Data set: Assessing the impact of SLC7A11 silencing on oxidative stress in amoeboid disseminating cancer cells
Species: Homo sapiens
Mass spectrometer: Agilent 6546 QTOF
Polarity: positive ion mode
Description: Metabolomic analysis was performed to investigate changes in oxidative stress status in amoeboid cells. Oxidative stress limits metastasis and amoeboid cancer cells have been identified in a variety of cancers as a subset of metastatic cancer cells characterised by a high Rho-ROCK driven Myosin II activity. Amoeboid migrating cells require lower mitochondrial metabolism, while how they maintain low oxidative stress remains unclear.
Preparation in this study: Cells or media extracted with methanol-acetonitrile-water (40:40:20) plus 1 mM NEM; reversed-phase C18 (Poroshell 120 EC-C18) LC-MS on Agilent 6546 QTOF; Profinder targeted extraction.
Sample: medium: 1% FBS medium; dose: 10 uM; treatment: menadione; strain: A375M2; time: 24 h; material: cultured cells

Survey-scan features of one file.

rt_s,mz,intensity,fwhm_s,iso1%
655,181.095,6.1e3,5,-
655,877.055,5.6e3,6,-
655,566.841,5.5e3,24,-
656,369.106,7.5e3,4,-
657,1008.307,7.4e3,11,-
657,201.067,6.5e3,5,-
657,1103.962,5.6e3,4,-
658,326.129,2.7e4,8,-
658,255.131,1.4e4,5,-
658,370.095,1.2e4,7,-
658,540.041,7.8e3,4,-
658,560.264,7.1e3,6,-
660,304.209,3.3e4,5,-
660,452.221,2.8e4,5,23
660,216.121,1.7e4,6,-
660,429.232,9.0e3,5,-
662,857.456,2.1e4,7,54
662,879.437,1.2e4,6,56
665,533.302,2.1e4,5,-
666,429.140,6.1e3,10,-
666,361.091,5.5e3,21,-
669,273.164,2.9e4,9,15
670,1024.517,5.7e3,5,-
671,304.209,2.5e4,5,-
671,169.095,8.7e3,6,-
671,123.116,7.8e3,5,-
672,297.085,1.9e4,6,-
672,444.254,1.1e4,5,-
672,275.103,1.1e4,5,-
676,474.264,7.2e3,4,-
677,386.128,1.0e4,5,-
677,469.322,8.5e3,4,-
677,174.056,5.7e3,9,-
678,309.124,3.0e4,11,19
678,382.179,8.8e3,4,-
678,160.041,7.5e3,8,-
678,295.148,6.4e3,12,-
679,360.198,1.3e4,4,-
680,143.071,2.8e4,6,-
680,115.053,2.3e4,6,-
